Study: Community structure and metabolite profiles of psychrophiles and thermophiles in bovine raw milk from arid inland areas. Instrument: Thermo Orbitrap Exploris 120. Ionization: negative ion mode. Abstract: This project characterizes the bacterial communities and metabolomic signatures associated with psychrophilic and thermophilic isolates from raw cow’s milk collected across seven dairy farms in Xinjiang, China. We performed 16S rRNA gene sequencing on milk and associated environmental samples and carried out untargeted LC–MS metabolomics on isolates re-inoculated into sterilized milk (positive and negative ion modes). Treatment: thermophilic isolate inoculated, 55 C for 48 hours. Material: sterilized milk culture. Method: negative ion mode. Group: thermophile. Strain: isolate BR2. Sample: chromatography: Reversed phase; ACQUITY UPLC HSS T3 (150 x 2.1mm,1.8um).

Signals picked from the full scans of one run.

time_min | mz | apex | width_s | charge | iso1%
5.93 | 425.0543 | 8.8e4 | 3 | 1 | 35
5.93 | 463.0967 | 5.7e4 | 23 | - | -
5.93 | 132.9239 | 5.4e4 | 37 | - | -
5.93 | 100.9613 | 4.3e4 | 22 | - | -
5.93 | 411.3854 | 3.3e4 | 12 | - | -
5.93 | 221.1553 | 3.3e4 | 4 | - | -
5.93 | 267.1974 | 3.2e4 | 2 | - | -
5.93 | 647.0412 | 3.0e4 | 3 | - | -
5.94 | 452.0734 | 7.1e4 | 2 | - | -
5.94 | 389.0775 | 6.6e4 | 2 | - | -
5.94 | 112.0520 | 3.2e4 | 5 | - | -
5.94 | 129.0198 | 3.1e4 | 6 | - | -
5.94 | 459.3125 | 2.5e4 | 1 | - | -
5.94 | 578.0518 | 7.5e4 | 26 | - | -
5.94 | 173.0509 | 2.6e4 | 8 | - | -
5.94 | 673.3976 | 2.4e4 | 1 | - | -
5.95 | 386.1651 | 1.1e5 | 2 | 1 | 31
5.95 | 341.1803 | 7.9e4 | 3 | - | -
5.95 | 720.1261 | 6.4e4 | 3 | - | -
5.95 | 653.3042 | 6.3e4 | 2 | - | -
5.95 | 306.1204 | 3.5e4 | 21 | - | -
5.95 | 194.9005 | 2.7e4 | 3 | - | -
5.95 | 827.1640 | 2.6e4 | 2 | - | -
5.95 | 242.1769 | 2.5e4 | 3 | - | -
5.95 | 404.1298 | 2.3e4 | 4 | - | -
5.95 | 544.1039 | 7.5e4 | 19 | - | -
5.95 | 570.1356 | 6.2e4 | 3 | - | -
5.95 | 687.2568 | 5.6e4 | 13 | - | -
5.95 | 577.1848 | 5.0e4 | 23 | - | -
5.95 | 433.3181 | 5.0e4 | 7 | - | -
5.95 | 322.2165 | 4.4e4 | 2 | - | -
5.95 | 775.0650 | 3.1e4 | 2 | - | -
5.95 | 140.9866 | 3.0e4 | 30 | - | -
5.95 | 273.9729 | 2.7e4 | 3 | - | -
5.95 | 294.2167 | 2.6e4 | 2 | - | -
5.95 | 433.1943 | 2.5e4 | 1 | - | -
5.95 | 377.0866 | 2.4e4 | 5 | - | -
5.96 | 599.3222 | 7.6e4 | 4 | - | -
5.96 | 803.0611 | 6.5e4 | 3 | 1 | 43
5.96 | 693.1061 | 5.2e4 | 2 | - | -
5.96 | 789.5508 | 2.5e4 | 3 | - | -
5.96 | 581.4363 | 4.5e4 | 15 | - | -
5.96 | 629.3057 | 3.8e4 | 7 | - | -
5.96 | 623.2588 | 3.1e4 | 3 | - | -
5.96 | 820.5659 | 2.7e4 | 2 | - | -
5.97 | 693.4076 | 1.2e5 | 2 | 1 | 51
5.97 | 767.1173 | 3.4e4 | 7 | - | -
5.97 | 666.1040 | 3.2e4 | 2 | - | -
5.97 | 510.1037 | 2.5e4 | 2 | - | -
5.97 | 460.2070 | 1.5e5 | 3 | 1 | 19
5.97 | 380.2739 | 3.8e4 | 13 | - | -
5.97 | 100.9360 | 3.8e4 | 3 | - | -
5.97 | 651.3597 | 3.6e4 | 2 | - | -
5.97 | 727.0694 | 2.8e4 | 3 | - | -
5.97 | 588.3300 | 2.5e4 | 2 | - | -
5.97 | 739.3462 | 9.8e4 | 2 | 1 | 50
5.97 | 449.1744 | 6.2e4 | 5 | - | -
5.97 | 697.4823 | 3.9e4 | 15 | - | -
5.97 | 821.6334 | 3.7e4 | 8 | - | -
5.97 | 451.1712 | 3.3e4 | 2 | - | -
5.97 | 419.0518 | 2.9e4 | 2 | - | -
5.97 | 816.6196 | 2.1e4 | 3 | - | -
5.98 | 551.1291 | 5.4e4 | 3 | - | -
5.98 | 443.3177 | 4.9e4 | 4 | - | -
5.98 | 348.0121 | 4.1e4 | 20 | - | -
5.98 | 767.4436 | 3.1e4 | 1 | - | -
5.98 | 773.5366 | 3.0e4 | 5 | - | -
5.98 | 795.5552 | 2.9e4 | 5 | - | -
5.98 | 341.2705 | 4.2e4 | 3 | - | -
5.98 | 112.0520 | 3.6e4 | 4 | - | -
5.98 | 528.1840 | 3.2e4 | 3 | - | -
5.98 | 113.0248 | 3.0e4 | 6 | - | -
5.98 | 309.1719 | 2.2e4 | 2 | - | -
5.99 | 539.0766 | 1.1e5 | 50 | - | -
5.99 | 656.1134 | 7.1e4 | 3 | - | -
5.99 | 280.2372 | 3.2e4 | 1 | - | -
5.99 | 497.2226 | 3.2e4 | 1 | - | -
5.99 | 633.3180 | 8.5e4 | 5 | 1 | 45
5.99 | 629.0944 | 3.5e4 | 2 | - | -
5.99 | 387.1150 | 3.0e4 | 2 | - | -
5.99 | 349.0089 | 2.6e4 | 4 | - | -
5.99 | 711.0536 | 2.5e4 | 3 | - | -
6.00 | 272.2320 | 1.2e5 | 11 | - | -
6.00 | 395.2663 | 2.8e4 | 2 | - | -
6.00 | 848.6019 | 2.5e4 | 2 | - | -
6.00 | 118.9331 | 3.5e4 | 5 | - | -
6.00 | 590.1248 | 3.4e4 | 9 | - | -
6.00 | 306.1203 | 3.2e4 | 3 | - | -
6.00 | 728.5322 | 2.6e4 | 4 | - | -
6.01 | 605.2976 | 1.3e5 | 30 | - | -
6.01 | 231.1397 | 5.0e4 | 3 | - | -
6.01 | 401.1722 | 4.9e4 | 1 | - | -
6.01 | 849.6509 | 4.0e4 | 17 | - | -
6.01 | 850.6036 | 3.5e4 | 5 | - | -
6.01 | 829.5807 | 3.4e4 | 3 | - | -
6.01 | 235.1710 | 3.1e4 | 3 | - | -
6.01 | 565.3492 | 2.9e4 | 3 | - | -
6.01 | 467.1261 | 1.1e5 | 26 | - | -
6.01 | 867.0737 | 4.8e4 | 2 | - | -
6.01 | 397.3697 | 4.5e4 | 7 | - | -
6.01 | 541.0761 | 4.1e4 | 17 | - | -
6.01 | 757.1189 | 3.8e4 | 2 | - | -
6.01 | 452.0739 | 2.8e4 | 2 | - | -
6.02 | 453.1141 | 1.4e5 | 7 | - | -
6.02 | 360.1939 | 7.4e4 | 3 | - | -
6.02 | 477.3445 | 6.1e4 | 5 | - | -
6.02 | 784.1391 | 6.0e4 | 2 | - | -
6.02 | 667.1020 | 3.5e4 | 6 | - | -
6.02 | 419.0519 | 3.2e4 | 3 | - | -
6.02 | 769.1152 | 3.0e4 | 5 | - | -
6.02 | 323.0221 | 1.0e5 | 42 | - | -
6.02 | 579.3323 | 6.6e4 | 4 | - | -
6.02 | 592.4686 | 6.5e4 | 17 | - | -
6.02 | 606.2994 | 5.5e4 | 22 | - | -
6.02 | 425.0543 | 4.1e4 | 1 | - | -
6.02 | 978.7560 | 3.0e4 | 1 | - | -
6.03 | 501.0739 | 1.3e5 | 24 | - | -
6.03 | 632.3168 | 1.3e5 | 30 | - | -
6.03 | 396.2221 | 1.2e5 | 2 | - | -
6.03 | 634.1474 | 5.3e4 | 6 | - | -
6.03 | 748.5715 | 4.1e4 | 22 | - | -
6.03 | 843.5971 | 4.0e4 | 7 | 1 | 63
6.03 | 767.5445 | 3.2e4 | 7 | - | -
6.03 | 140.9865 | 2.9e4 | 3 | - | -
6.03 | 817.5806 | 2.8e4 | 4 | - | -
6.03 | 117.0197 | 2.7e4 | 3 | - | -
6.03 | 540.0776 | 5.8e4 | 16 | - | -
6.03 | 325.2394 | 4.5e4 | 10 | - | -
6.03 | 278.2214 | 3.8e4 | 16 | - | -
6.03 | 727.0691 | 2.8e4 | 3 | - | -
6.04 | 325.0191 | 5.0e4 | 26 | - | -
6.04 | 790.5992 | 4.8e4 | 12 | - | -
6.04 | 965.2160 | 3.9e4 | 2 | - | -
6.04 | 583.2996 | 3.3e4 | 6 | - | -
6.04 | 144.9276 | 2.5e4 | 2 | - | -
6.05 | 591.4652 | 1.3e5 | 37 | - | -
6.05 | 665.1043 | 5.5e4 | 14 | - | -
6.05 | 429.2331 | 4.1e4 | 2 | - | -
6.05 | 815.4382 | 3.0e4 | 3 | - | -
6.05 | 454.1177 | 3.0e4 | 5 | - | -
6.05 | 329.1386 | 1.6e5 | 2 | - | -
6.05 | 615.1429 | 1.3e5 | 2 | 1 | 27
6.05 | 356.1575 | 5.7e4 | 3 | - | -
6.05 | 516.1258 | 3.6e4 | 12 | - | -
6.05 | 767.4543 | 3.5e4 | 1 | - | -
6.05 | 154.9477 | 3.2e4 | 3 | - | -
6.06 | 832.1642 | 6.6e4 | 2 | - | -
6.06 | 331.1356 | 5.7e4 | 2 | - | -
6.06 | 565.3976 | 3.6e4 | 5 | - | -
6.06 | 803.0607 | 3.5e4 | 2 | - | -
6.06 | 153.0197 | 3.5e4 | 5 | - | -
6.06 | 720.1261 | 5.6e4 | 5 | - | -
6.06 | 953.3996 | 4.4e4 | 2 | 1 | 76
6.06 | 270.2164 | 4.0e4 | 3 | - | -
6.06 | 855.5988 | 3.8e4 | 10 | - | -
6.06 | 702.5161 | 3.3e4 | 8 | - | -
6.06 | 719.4893 | 2.8e4 | 2 | - | -
6.07 | 935.3901 | 1.8e5 | 3 | 1 | 74
6.07 | 573.2095 | 1.7e5 | 2 | 1 | 45
6.07 | 848.1501 | 5.2e4 | 2 | - | -
6.07 | 521.3712 | 5.0e4 | 6 | - | -
6.07 | 297.0479 | 1.6e5 | 3 | - | -
6.07 | 271.1206 | 2.8e4 | 4 | - | -
6.08 | 501.0553 | 6.1e4 | 2 | - | -
6.08 | 562.3092 | 4.2e4 | 11 | - | -
6.08 | 397.3694 | 3.8e4 | 2 | - | -
6.08 | 795.5547 | 3.8e4 | 3 | - | -
6.08 | 510.1039 | 3.7e4 | 2 | - | -
6.08 | 861.6437 | 3.6e4 | 2 | - | -
6.08 | 753.3722 | 3.4e4 | 6 | - | -
6.08 | 607.1294 | 3.3e4 | 2 | - | -
6.08 | 731.5824 | 3.0e4 | 2 | - | -
6.08 | 955.1907 | 3.6e4 | 3 | - | -
6.08 | 309.1719 | 2.8e4 | 1 | - | -
6.08 | 202.0444 | 4.2e4 | 31 | - | -
6.08 | 635.1529 | 4.0e4 | 12 | - | -
6.08 | 698.1613 | 3.9e4 | 2 | - | -
6.08 | 303.2338 | 3.7e4 | 24 | - | -
6.09 | 469.1087 | 1.6e5 | 3 | - | -
6.09 | 249.1502 | 4.9e4 | 3 | - | -
6.09 | 161.9361 | 4.8e4 | 12 | - | -
6.09 | 399.2761 | 4.0e4 | 13 | - | -
6.09 | 657.1223 | 3.2e4 | 10 | - | -
6.09 | 325.2395 | 3.0e4 | 2 | - | -
6.10 | 353.2162 | 1.3e5 | 3 | - | -
6.10 | 363.2161 | 6.1e4 | 2 | - | -
6.10 | 627.5048 | 5.7e4 | 2 | - | -
6.10 | 136.8633 | 5.5e4 | 30 | - | -
6.10 | 706.4776 | 4.6e4 | 8 | - | -
6.10 | 448.2222 | 4.1e4 | 3 | - | -
6.10 | 475.2013 | 3.6e4 | 4 | - | -
6.10 | 181.0722 | 3.4e4 | 6 | - | -
6.10 | 262.0880 | 3.4e4 | 1 | - | -
6.10 | 142.0514 | 2.8e4 | 3 | - | -
6.10 | 502.0740 | 2.7e4 | 1 | - | -
6.10 | 675.1141 | 2.5e4 | 3 | - | -
6.10 | 331.2055 | 1.4e5 | 2 | 1 | 25
6.10 | 395.1541 | 9.2e4 | 2 | - | -
6.10 | 553.3093 | 7.6e4 | 17 | - | -
6.10 | 697.3683 | 7.1e4 | 2 | - | -
6.10 | 124.0408 | 5.8e4 | 14 | - | -
6.10 | 684.4277 | 4.7e4 | 2 | - | -
6.10 | 774.1805 | 4.5e4 | 3 | - | -
6.10 | 183.0052 | 4.2e4 | 17 | - | -
6.10 | 391.2171 | 4.1e4 | 6 | - | -
6.10 | 500.2799 | 4.1e4 | 5 | - | -
6.10 | 544.2813 | 3.3e4 | 6 | - | -
6.10 | 607.2956 | 8.0e4 | 22 | - | -
6.10 | 667.1544 | 7.0e4 | 10 | - | -
6.10 | 698.3703 | 5.8e4 | 2 | - | -
6.10 | 725.0710 | 5.5e4 | 17 | - | -
6.10 | 676.5868 | 5.0e4 | 11 | - | -
6.10 | 528.0887 | 3.8e4 | 4 | - | -
6.10 | 554.1486 | 3.1e4 | 3 | - | -
6.10 | 829.5792 | 3.1e4 | 4 | - | -
6.10 | 702.6113 | 2.9e4 | 2 | - | -
6.10 | 820.5665 | 2.5e4 | 2 | - | -
6.11 | 679.1546 | 7.7e4 | 2 | - | -
6.11 | 639.2020 | 4.0e4 | 3 | - | -
6.11 | 744.5541 | 3.9e4 | 4 | - | -
6.11 | 315.2550 | 3.6e4 | 3 | - | -
6.11 | 473.3285 | 1.0e5 | 3 | 1 | 33
6.11 | 445.2432 | 2.8e4 | 3 | - | -
6.11 | 696.4716 | 2.7e4 | 2 | - | -
6.12 | 895.1730 | 1.7e5 | 3 | 1 | 26
6.12 | 795.1803 | 4.8e4 | 1 | - | -
6.12 | 122.0000 | 3.6e4 | 5 | - | -
6.12 | 131.0354 | 3.2e4 | 2 | - | -
6.12 | 816.6188 | 3.1e4 | 1 | - | -
6.12 | 114.0564 | 2.9e4 | 1 | - | -
6.12 | 370.3412 | 2.4e4 | 1 | - | -
6.12 | 355.1957 | 1.3e5 | 3 | - | -
6.12 | 773.5372 | 4.1e4 | 4 | - | -
6.12 | 693.1370 | 3.8e4 | 3 | - | -
6.12 | 393.0173 | 3.5e4 | 2 | - | -
6.12 | 476.1423 | 3.4e4 | 4 | - | -
6.12 | 671.0846 | 3.1e4 | 3 | - | -
6.13 | 393.2686 | 6.5e4 | 24 | - | -
6.13 | 665.1043 | 5.3e4 | 9 | - | -
6.13 | 817.5809 | 4.5e4 | 10 | - | -
6.13 | 635.1527 | 4.1e4 | 2 | - | -
6.13 | 757.1191 | 3.9e4 | 3 | - | -
6.13 | 426.2013 | 3.8e4 | 3 | - | -
6.13 | 764.5836 | 3.8e4 | 3 | - | -
6.13 | 753.3734 | 3.7e4 | 3 | - | -
6.13 | 784.1383 | 5.3e4 | 4 | - | -
6.13 | 510.1034 | 5.1e4 | 4 | - | -
6.13 | 609.4262 | 4.0e4 | 4 | - | -
6.13 | 597.3951 | 3.9e4 | 13 | - | -
6.13 | 528.1836 | 3.8e4 | 3 | - | -
6.13 | 612.1171 | 3.8e4 | 4 | - | -
6.13 | 137.9870 | 3.0e4 | 3 | - | -
6.14 | 571.1115 | 1.8e5 | 4 | - | -
6.14 | 552.3116 | 1.8e5 | 17 | - | -
6.14 | 653.0708 | 1.4e5 | 5 | 1 | 27
6.14 | 671.1420 | 4.5e4 | 2 | - | -
6.14 | 404.1304 | 4.3e4 | 4 | - | -
6.14 | 821.5695 | 4.2e4 | 5 | - | -
6.14 | 634.3168 | 2.2e4 | 3 | - | -
6.14 | 753.0996 | 5.6e4 | 3 | - | -
6.14 | 867.0730 | 4.3e4 | 2 | - | -
6.14 | 395.2667 | 3.7e4 | 6 | - | -
6.15 | 698.1603 | 7.3e4 | 2 | - | -
6.15 | 702.5150 | 5.3e4 | 4 | - | -
6.15 | 232.9253 | 5.0e4 | 22 | - | -
6.15 | 130.9990 | 4.8e4 | 23 | - | -
6.15 | 527.0929 | 4.3e4 | 15 | - | -
6.15 | 403.1283 | 1.5e5 | 27 | - | -
6.15 | 479.2258 | 4.0e4 | 4 | - | -
6.15 | 112.9884 | 3.4e4 | 3 | - | -
6.15 | 875.6745 | 3.3e4 | 3 | - | -
6.15 | 419.0517 | 3.0e4 | 2 | - | -
6.16 | 442.1048 | 6.0e4 | 32 | - | -
6.16 | 137.0248 | 4.7e4 | 45 | - | -
6.16 | 747.5255 | 3.8e4 | 7 | - | -
6.16 | 959.1855 | 1.4e5 | 2 | - | -
6.16 | 767.5451 | 4.5e4 | 6 | - | -
6.16 | 563.0678 | 3.5e4 | 10 | - | -
6.16 | 687.2566 | 3.5e4 | 2 | - | -
6.16 | 811.3409 | 3.4e4 | 9 | - | -
6.17 | 550.1125 | 7.1e4 | 3 | - | -
6.17 | 523.0947 | 4.3e4 | 2 | - | -
6.17 | 660.4997 | 3.5e4 | 7 | - | -
6.17 | 789.5506 | 3.4e4 | 4 | - | -
6.17 | 414.2330 | 5.9e4 | 7 | - | -
6.17 | 743.1672 | 5.3e4 | 5 | - | -
6.17 | 146.9939 | 4.7e4 | 20 | - | -
6.17 | 674.5167 | 3.8e4 | 12 | - | -
6.17 | 922.6944 | 3.7e4 | 4 | - | -
6.17 | 605.0475 | 3.6e4 | 5 | - | -
6.18 | 474.8804 | 1.6e5 | 2 | - | -
6.18 | 349.0558 | 1.5e5 | 3 | - | -
6.18 | 476.8775 | 1.5e5 | 2 | - | -
6.18 | 299.0445 | 1.4e5 | 3 | - | -
6.18 | 430.8721 | 1.1e5 | 2 | - | -
6.18 | 848.1510 | 6.0e4 | 4 | - | -
6.18 | 317.0726 | 5.1e4 | 2 | - | -
6.18 | 611.1625 | 4.0e4 | 7 | - | -
6.18 | 769.1154 | 3.8e4 | 8 | - | -
6.18 | 607.4239 | 1.7e5 | 21 | 1 | 46
6.18 | 428.8750 | 1.3e5 | 2 | - | -
6.18 | 370.2033 | 9.8e4 | 2 | - | -
6.18 | 472.8835 | 9.4e4 | 2 | - | -
6.18 | 315.0586 | 8.3e4 | 2 | - | -
6.18 | 426.8778 | 6.5e4 | 3 | - | -
6.18 | 318.9055 | 4.7e4 | 2 | - | -
6.18 | 239.0677 | 4.5e4 | 12 | - | -
6.18 | 475.2012 | 4.3e4 | 5 | - | -
6.18 | 316.9087 | 4.1e4 | 2 | - | -
6.18 | 272.8841 | 3.9e4 | 4 | - | -
6.18 | 861.6429 | 3.7e4 | 3 | - | -
6.18 | 714.1326 | 3.4e4 | 2 | - | -
6.18 | 315.2551 | 3.3e4 | 3 | - | -
6.19 | 432.8688 | 6.2e4 | 2 | - | -
6.19 | 931.0860 | 5.4e4 | 2 | - | -
6.19 | 478.8748 | 5.1e4 | 2 | - | -
6.19 | 445.2442 | 4.5e4 | 4 | - | -
6.19 | 153.0198 | 3.7e4 | 3 | - | -
6.19 | 320.9029 | 3.7e4 | 2 | - | -
6.19 | 298.2477 | 3.0e4 | 3 | - | -
6.19 | 731.1676 | 1.2e5 | 4 | - | -
6.19 | 762.1733 | 8.0e4 | 3 | - | -
6.19 | 706.4772 | 5.5e4 | 5 | - | -
6.19 | 817.1130 | 3.7e4 | 3 | - | -
6.19 | 483.3301 | 3.5e4 | 2 | - | -
6.19 | 544.2811 | 3.4e4 | 6 | - | -
6.19 | 520.1795 | 3.2e4 | 2 | - | -
6.20 | 875.6749 | 3.4e4 | 4 | - | -
6.20 | 731.4880 | 2.5e4 | 3 | - | -
6.20 | 745.0787 | 9.3e4 | 4 | - | -
6.20 | 155.9944 | 5.8e4 | 9 | - | -
6.21 | 735.1544 | 4.3e4 | 2 | - | -
6.21 | 616.1445 | 4.2e4 | 9 | - | -
6.21 | 563.0678 | 4.2e4 | 5 | - | -
6.21 | 601.1260 | 4.0e4 | 3 | - | -
6.21 | 648.3181 | 2.9e4 | 2 | - | -
6.21 | 807.1797 | 5.5e4 | 4 | - | -
6.21 | 256.0735 | 5.2e4 | 9 | - | -
6.21 | 540.0776 | 5.1e4 | 16 | - | -
6.21 | 528.1838 | 5.0e4 | 2 | - | -
6.22 | 457.3335 | 1.4e5 | 4 | 1 | 43
6.22 | 557.2603 | 8.0e4 | 2 | - | -
6.22 | 702.5158 | 3.9e4 | 5 | - | -
6.22 | 717.1607 | 3.9e4 | 7 | - | -
6.22 | 704.5255 | 3.2e4 | 1 | - | -
6.22 | 122.0251 | 6.0e4 | 15 | - | -
6.22 | 138.0201 | 4.4e4 | 5 | - | -
6.22 | 483.2803 | 4.4e4 | 6 | - | -
6.22 | 795.5534 | 4.0e4 | 4 | - | -
6.22 | 187.0617 | 2.9e4 | 3 | - | -
6.23 | 285.1122 | 1.1e5 | 2 | - | -
6.23 | 264.1249 | 6.3e4 | 3 | - | -
6.23 | 912.1634 | 6.2e4 | 2 | - | -
6.23 | 517.2627 | 5.6e4 | 18 | - | -
6.23 | 287.1093 | 5.4e4 | 2 | - | -
6.23 | 138.8905 | 4.4e4 | 25 | - | -
6.23 | 581.1708 | 3.8e4 | 2 | - | -
6.23 | 639.2853 | 3.3e4 | 3 | - | -
6.23 | 250.1353 | 1.0e5 | 2 | - | -
6.23 | 587.1044 | 9.6e4 | 1 | - | -
6.23 | 669.0641 | 9.5e4 | 2 | - | -
6.23 | 209.0675 | 5.6e4 | 14 | - | -
6.23 | 323.1545 | 5.0e4 | 8 | - | -
6.23 | 397.3698 | 4.3e4 | 9 | - | -
6.23 | 523.3321 | 4.1e4 | 7 | - | -
6.23 | 611.1628 | 4.0e4 | 2 | - | -
6.23 | 829.5817 | 3.9e4 | 9 | - | -
6.23 | 404.1303 | 3.8e4 | 2 | - | -
6.23 | 929.7063 | 3.8e4 | 3 | - | -
6.23 | 821.6336 | 3.5e4 | 4 | - | -
6.23 | 902.2044 | 3.2e4 | 2 | - | -
6.24 | 313.2395 | 9.0e4 | 6 | - | -
6.24 | 311.2238 | 6.9e4 | 10 | - | -
6.24 | 132.9239 | 5.0e4 | 9 | - | -
6.24 | 577.1853 | 4.8e4 | 5 | - | -
6.24 | 479.2257 | 4.6e4 | 5 | - | -
6.24 | 533.3169 | 4.5e4 | 13 | - | -
6.24 | 183.0053 | 4.2e4 | 7 | - | -
6.24 | 671.0843 | 4.2e4 | 12 | - | -
6.24 | 381.3385 | 4.1e4 | 4 | - | -
6.24 | 211.0992 | 3.1e4 | 3 | - | -
6.24 | 896.1762 | 1.4e5 | 3 | - | -
6.24 | 513.3118 | 1.4e5 | 2 | - | -
6.24 | 102.9324 | 7.9e4 | 32 | - | -
6.24 | 679.1548 | 6.0e4 | 3 | - | -
6.24 | 577.3100 | 4.0e4 | 1 | - | -
6.24 | 635.1542 | 3.7e4 | 3 | - | -
6.25 | 161.9141 | 1.3e5 | 82 | - | -
6.25 | 826.1856 | 6.0e4 | 3 | - | -
6.25 | 128.0358 | 5.7e4 | 8 | - | -
6.25 | 140.9866 | 4.9e4 | 4 | - | -
6.25 | 553.1788 | 4.8e4 | 4 | - | -
6.25 | 182.9891 | 4.5e4 | 25 | - | -
6.25 | 748.5719 | 4.7e4 | 6 | - | -
6.25 | 756.5922 | 3.7e4 | 4 | - | -
6.25 | 612.1169 | 3.3e4 | 3 | - | -
6.25 | 298.0481 | 3.0e4 | 3 | - | -
6.25 | 465.3266 | 1.1e5 | 2 | - | -
6.25 | 145.9240 | 9.5e4 | 14 | - | -
6.25 | 439.2168 | 5.8e4 | 1 | - | -
